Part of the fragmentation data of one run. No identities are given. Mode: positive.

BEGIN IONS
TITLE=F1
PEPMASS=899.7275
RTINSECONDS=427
184.0727 8
219.1704 1
812.6182 100
841.6373 1
END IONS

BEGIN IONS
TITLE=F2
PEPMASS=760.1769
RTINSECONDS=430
124.9997 2
184.0731 100
185.0762 7
742.6251 2
758.2211 2
END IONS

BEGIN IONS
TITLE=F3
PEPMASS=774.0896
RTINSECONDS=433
124.9971 4
184.0736 100
185.0747 13
577.5396 3
601.5100 3
612.5933 4
632.5444 3
633.5805 3
716.6210 3
725.5240 3
762.6075 14
763.5972 8
763.6282 5
772.1494 3
END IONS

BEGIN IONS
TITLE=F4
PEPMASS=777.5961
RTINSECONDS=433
294.3147 3
295.3204 2
307.2992 4
308.3031 3
385.2738 83
386.2775 100
392.2932 52
393.2964 43
508.2804 5
509.2862 8
635.5424 4
636.5453 55
759.5563 8
775.0803 3
END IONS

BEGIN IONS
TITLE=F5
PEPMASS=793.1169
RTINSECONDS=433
184.0730 100
185.0754 41
186.0770 46
187.0822 11
605.5474 14
762.6032 12
763.6017 7
784.5668 8
784.5984 14
785.5989 7
788.6194 85
789.6138 12
790.1095 8
790.6191 7
END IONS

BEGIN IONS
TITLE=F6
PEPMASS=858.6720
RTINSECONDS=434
184.0723 12
185.0717 1
675.5186 1
675.5488 2
772.6495 1
798.5599 2
799.5010 1
799.5330 5
800.6170 100
END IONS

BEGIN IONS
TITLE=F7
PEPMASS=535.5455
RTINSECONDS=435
252.2669 9
253.2713 8
264.2681 94
265.2716 100
270.2771 3
282.2783 12
283.2814 14
505.5195 4
517.5181 28
533.8463 2
END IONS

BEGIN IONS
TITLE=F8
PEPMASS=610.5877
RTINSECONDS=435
59.0613 10
264.2656 3
312.2660 5
313.2632 2
337.2704 5
338.2919 2
339.2792 6
369.3553 24
400.9719 3
534.4998 3
575.5008 16
592.5822 3
593.5040 11
610.5865 100
END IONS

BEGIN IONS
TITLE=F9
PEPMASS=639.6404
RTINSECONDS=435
88.1126 19
264.2713 4
370.3693 4
454.1466 5
510.1934 7
534.5186 9
534.5418 13
552.5361 11
566.2433 4
566.2644 6
604.6164 3
622.2875 5
622.3146 34
639.6314 100
END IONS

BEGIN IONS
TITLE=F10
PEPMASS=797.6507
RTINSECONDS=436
184.0724 39
185.0753 4
656.5692 2
788.6190 100
789.6230 97
790.6241 5
795.0889 1
END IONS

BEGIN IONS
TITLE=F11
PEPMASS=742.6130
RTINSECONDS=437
120.9661 1
164.0067 3
184.0727 21
579.5355 8
601.5192 9
699.4930 10
742.6055 100
END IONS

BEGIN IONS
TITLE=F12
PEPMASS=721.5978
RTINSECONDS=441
253.2517 2
254.2558 1
296.2956 1
297.2987 1
327.2899 1
328.2943 1
578.6931 2
579.5376 18
580.5396 100
END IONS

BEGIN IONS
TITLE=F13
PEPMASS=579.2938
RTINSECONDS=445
253.2553 1
300.1939 1
301.1410 100
579.2917 19
END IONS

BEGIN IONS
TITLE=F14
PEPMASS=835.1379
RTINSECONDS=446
184.0721 63
185.0769 5
652.5686 5
776.5248 5
776.6177 28
777.5396 8
777.6233 24
809.5741 5
814.6321 100
815.6191 5
815.6556 6
832.5822 7
833.6023 6
835.1359 13
END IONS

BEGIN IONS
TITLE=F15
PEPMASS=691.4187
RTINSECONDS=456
301.1406 39
413.2674 100
576.4877 1
631.4724 2
691.4176 34
END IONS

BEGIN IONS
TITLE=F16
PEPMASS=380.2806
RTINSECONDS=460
60.0820 3
102.1276 100
149.0215 10
205.0877 5
279.1580 7
279.1882 1
345.1453 2
363.3055 2
380.2798 20
END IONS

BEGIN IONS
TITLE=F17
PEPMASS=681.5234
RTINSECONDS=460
439.2052 2
440.2078 3
495.2671 7
496.2713 14
551.3290 6
552.3326 21
607.3939 5
608.3965 36
663.4518 3
664.4590 100
END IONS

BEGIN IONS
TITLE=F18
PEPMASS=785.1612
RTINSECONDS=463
125.0006 4
184.0722 100
185.0737 14
604.6011 11
623.6235 8
642.5874 30
643.5983 31
644.5825 9
644.6003 27
644.6271 7
726.5262 20
760.5851 18
782.5536 9
782.5674 15
END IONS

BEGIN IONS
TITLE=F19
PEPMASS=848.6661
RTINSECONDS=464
184.0720 15
789.5687 1
789.6807 1
790.6349 75
848.6589 100
END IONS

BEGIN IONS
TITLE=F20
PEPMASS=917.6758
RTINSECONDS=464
652.5946 4
652.6299 1
776.5979 14
816.6333 2
816.6656 2
835.6696 73
917.6715 100
END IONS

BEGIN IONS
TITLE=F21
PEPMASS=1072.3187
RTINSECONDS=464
281.0516 3
355.0685 13
371.0930 6
371.1127 4
429.0960 6
445.1190 7
503.1052 5
663.4640 2
664.4628 8
665.4594 4
809.6744 9
810.6506 2
1037.2837 13
1072.3082 100
END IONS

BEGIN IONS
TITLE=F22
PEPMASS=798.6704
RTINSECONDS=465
149.0235 14
184.0723 100
391.2837 100
408.3188 9
618.5956 9
626.5946 8
657.5782 27
657.6047 16
750.5633 8
750.5834 13
760.5950 8
780.6599 76
786.6034 9
787.6716 92
END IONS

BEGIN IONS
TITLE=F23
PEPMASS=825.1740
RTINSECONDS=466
184.0724 100
185.0755 9
766.5597 9
809.6443 7
810.6538 5
811.6541 4
813.6848 10
814.6937 10
END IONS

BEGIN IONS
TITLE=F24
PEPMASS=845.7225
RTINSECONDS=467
184.0721 15
666.6398 2
758.5822 2
787.5975 8
787.6710 100
828.7007 3
END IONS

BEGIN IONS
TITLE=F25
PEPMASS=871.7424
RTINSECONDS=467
184.0726 14
811.6635 2
812.5709 1
813.6894 100
871.7348 25
END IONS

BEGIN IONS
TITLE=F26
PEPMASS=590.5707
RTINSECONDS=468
89.0589 2
133.0862 2
177.1143 2
195.1214 17
291.2267 1
377.3142 1
377.3288 2
391.3349 2
429.3747 1
446.3788 1
573.4034 4
573.4260 1
573.4922 1
590.5741 100
END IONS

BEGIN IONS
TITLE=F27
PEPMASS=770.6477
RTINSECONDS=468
164.0088 1
184.0719 13
250.2547 2
369.3450 1
572.5637 1
590.5836 5
590.6161 1
607.5662 4
608.5935 1
629.5804 13
668.2404 1
727.5301 6
752.6420 10
770.6382 100
END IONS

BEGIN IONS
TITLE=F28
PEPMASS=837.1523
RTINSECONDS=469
184.0752 4
652.6004 19
653.6068 70
654.5509 4
654.6133 29
655.5604 4
776.5955 24
777.6052 100
778.5511 4
778.6038 71
779.5432 7
779.5858 8
809.6619 3
837.1537 51
END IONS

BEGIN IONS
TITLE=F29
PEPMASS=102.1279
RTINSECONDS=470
57.0732 2
58.0668 2
60.0459 100
60.0820 25
61.0661 1
84.0799 2
102.1259 66
END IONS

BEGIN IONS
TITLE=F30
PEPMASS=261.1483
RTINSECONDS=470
98.9738 92
99.9771 38
139.9976 27
141.0072 67
142.0929 27
158.9951 57
159.0354 28
160.0381 100
208.1383 33
220.0511 11
244.1153 24
END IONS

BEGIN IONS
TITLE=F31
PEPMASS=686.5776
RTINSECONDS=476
149.0216 42
167.0333 10
205.0858 10
261.1479 4
279.1594 37
295.2391 2
313.2566 2
339.2903 42
387.2867 7
391.2859 100
408.3142 4
651.5517 5
669.5419 10
686.5858 89
END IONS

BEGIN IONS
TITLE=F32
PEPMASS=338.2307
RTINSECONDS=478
59.0614 100
60.0635 13
60.0825 16
88.1081 3
149.0223 5
201.0368 2
205.0832 2
237.1404 3
256.2673 5
279.1580 4
320.2063 8
321.2464 3
321.2780 4
321.3261 4
END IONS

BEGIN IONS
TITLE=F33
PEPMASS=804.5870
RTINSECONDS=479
184.0726 100
185.0753 27
186.0769 18
413.2684 74
414.2692 68
621.4849 13
745.4830 13
761.5463 23
END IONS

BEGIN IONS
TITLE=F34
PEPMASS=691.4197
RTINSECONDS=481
301.1421 31
413.2682 100
691.4214 36
END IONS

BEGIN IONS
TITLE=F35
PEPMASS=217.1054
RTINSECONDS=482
98.9729 13
137.0650 1
157.1364 3
157.9789 2
158.0110 11
173.0855 3
175.9817 4
180.9780 2
182.0860 4
198.9908 2
199.1423 5
199.1760 2
200.1402 2
217.1039 100
END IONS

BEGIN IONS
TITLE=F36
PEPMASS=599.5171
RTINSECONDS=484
59.0620 16
187.0378 3
231.1007 13
301.1461 2
314.3023 2
413.2777 4
453.3122 2
453.3337 9
510.4027 19
526.4063 1
541.5243 2
581.5522 19
597.5425 2
599.5211 100
END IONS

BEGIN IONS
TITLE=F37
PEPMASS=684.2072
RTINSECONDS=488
207.0325 2
221.0853 5
266.9972 2
281.0509 2
295.1064 1
341.0158 11
355.0698 9
429.0894 20
489.0594 2
616.1730 2
638.1614 1
643.2897 2
666.6194 1
684.2052 100
END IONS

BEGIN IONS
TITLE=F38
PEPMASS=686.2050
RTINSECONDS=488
149.0222 23
167.0331 6
205.0855 6
279.1576 29
341.0187 5
342.0156 3
343.0139 4
357.0684 3
391.2845 86
408.3106 3
429.0900 4
430.0925 4
431.0886 9
686.2029 100
END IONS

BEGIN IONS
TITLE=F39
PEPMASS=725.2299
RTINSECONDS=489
59.0620 2
335.1178 5
335.1347 4
335.1872 2
413.2668 9
578.5316 4
643.5287 100
665.4633 4
665.5219 2
666.4670 3
685.4140 2
END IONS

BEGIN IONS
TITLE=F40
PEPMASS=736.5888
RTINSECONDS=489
333.2089 4
351.2122 6
369.3523 39
431.2826 3
433.2857 2
437.3304 2
463.3636 3
578.5417 2
595.5925 5
611.2502 2
701.5695 15
719.5700 17
734.2189 2
736.5829 100
END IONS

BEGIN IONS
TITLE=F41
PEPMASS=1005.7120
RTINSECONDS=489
219.1753 8
255.1369 6
311.1990 14
367.2654 3
423.3248 4
764.4221 3
820.5021 5
838.6729 3
876.5275 3
876.5697 11
932.6251 23
943.6722 3
988.7465 2
1005.7047 100
END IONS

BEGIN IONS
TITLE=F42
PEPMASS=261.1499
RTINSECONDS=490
59.0609 5
98.9732 100
99.9747 14
140.0005 27
141.0044 25
158.9907 9
159.0382 18
201.0237 10
END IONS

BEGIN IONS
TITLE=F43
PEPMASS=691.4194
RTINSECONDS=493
301.1412 32
413.2672 100
691.4170 43
END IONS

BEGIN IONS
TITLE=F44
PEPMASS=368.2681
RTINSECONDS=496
84.0833 2
88.1115 100
89.1146 60
90.0858 2
90.1178 9
102.0894 4
199.9603 5
266.9803 3
301.1548 7
323.3048 9
351.1987 5
351.2238 2
351.2401 7
368.2669 67
END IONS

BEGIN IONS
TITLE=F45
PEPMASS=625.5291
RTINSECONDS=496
59.0610 16
207.0322 5
257.1148 64
295.2198 4
311.3227 7
370.1208 4
608.6038 10
623.4690 8
625.5278 100
END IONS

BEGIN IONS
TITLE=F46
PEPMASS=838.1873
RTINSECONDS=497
146.9814 1
184.0724 2
614.6171 1
654.6162 37
655.6205 46
778.6096 57
779.6171 100
780.6052 1
821.6511 2
835.9932 1
838.1900 12
END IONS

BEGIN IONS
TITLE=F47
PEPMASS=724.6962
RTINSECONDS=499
59.0620 7
165.0905 1
429.3722 1
429.3925 1
446.3767 1
583.4824 2
608.3894 4
609.5281 2
663.4258 1
664.4608 10
666.6559 3
706.5566 1
707.5086 1
724.6953 100
END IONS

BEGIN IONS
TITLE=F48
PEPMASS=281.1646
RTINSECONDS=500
57.0721 1
65.0392 1
93.0344 1
121.0280 5
122.0303 3
123.0305 3
149.0220 51
150.0253 85
151.0272 100
205.0857 5
206.0875 10
207.0911 19
281.1640 27
END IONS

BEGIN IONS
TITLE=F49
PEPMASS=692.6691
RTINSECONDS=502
59.0614 5
88.1099 1
301.1399 31
302.1446 21
412.9471 1
413.2655 74
414.2690 100
415.2742 1
577.5172 3
616.6069 1
628.6035 2
657.5839 1
675.5801 2
692.6652 39
END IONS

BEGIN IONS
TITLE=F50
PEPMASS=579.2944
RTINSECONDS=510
301.1411 100
579.2941 21
END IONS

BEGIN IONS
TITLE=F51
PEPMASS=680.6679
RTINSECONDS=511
59.0623 15
264.2684 1
282.2794 1
495.2669 4
551.3290 5
604.6051 5
607.3950 7
622.6182 1
662.6471 2
663.4548 27
680.6684 100
END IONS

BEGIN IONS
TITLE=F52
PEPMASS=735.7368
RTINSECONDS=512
88.1121 24
264.2669 2
612.5933 1
630.6235 16
648.6276 8
733.3887 1
735.7366 100
END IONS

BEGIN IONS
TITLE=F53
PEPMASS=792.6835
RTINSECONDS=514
88.1117 5
467.3787 1
491.3745 1
493.3901 33
519.4010 2
577.5256 1
577.5479 1
603.5372 12
641.5399 1
641.5775 1
651.5405 1
757.6464 1
775.6428 2
792.6768 100
END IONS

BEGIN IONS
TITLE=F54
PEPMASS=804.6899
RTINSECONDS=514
184.0727 10
369.3546 4
375.1892 1
413.2677 40
414.2702 41
505.3820 1
621.4861 3
703.5565 3
703.5928 1
744.4561 1
745.4757 2
745.5121 1
787.6338 1
804.6875 100
END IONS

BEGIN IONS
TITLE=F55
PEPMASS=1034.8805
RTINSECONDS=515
413.2660 10
644.5963 100
974.6396 1
1017.7781 1
1017.8214 3
1034.8674 69
END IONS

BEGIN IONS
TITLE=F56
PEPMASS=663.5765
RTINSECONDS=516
147.1134 2
243.2060 2
277.2168 3
295.2289 11
369.3515 49
383.1365 2
439.1993 11
477.4425 3
495.2651 31
551.3273 40
607.3926 40
607.4334 3
645.6524 2
663.5795 100
END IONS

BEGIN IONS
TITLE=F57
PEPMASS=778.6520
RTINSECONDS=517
193.0167 3
221.0470 13
461.2948 4
473.3314 21
489.3271 5
491.3355 4
579.5510 4
637.5527 4
683.5887 3
725.6153 9
743.6262 76
761.6298 13
761.6584 7
778.6633 100
END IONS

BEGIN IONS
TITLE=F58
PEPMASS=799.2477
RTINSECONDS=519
59.0615 6
149.0230 10
150.0275 3
167.0330 3
184.0737 4
261.1435 2
279.1585 4
391.2829 41
392.2901 34
737.4243 2
737.4628 5
739.4369 2
781.5632 2
799.2518 100
END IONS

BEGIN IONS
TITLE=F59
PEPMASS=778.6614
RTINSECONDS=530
221.0465 8
237.0443 3
461.2874 3
473.3313 16
489.3165 2
491.3455 5
637.5614 3
713.5802 3
725.6129 5
731.5773 2
743.6235 66
760.6648 2
761.6371 11
778.6593 100
END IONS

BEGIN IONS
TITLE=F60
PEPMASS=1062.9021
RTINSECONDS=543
282.2784 9
283.2814 4
301.1422 2
308.2962 2
310.3091 17
311.3120 9
413.2673 12
637.5574 11
638.5608 23
665.5891 6
666.5891 13
672.6280 100
784.6333 2
1045.8446 97
END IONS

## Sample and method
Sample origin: Mus musculus
This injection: time: 16 weeks of age; material: plasma; treatment: control diet; strain: C57BL/6
Data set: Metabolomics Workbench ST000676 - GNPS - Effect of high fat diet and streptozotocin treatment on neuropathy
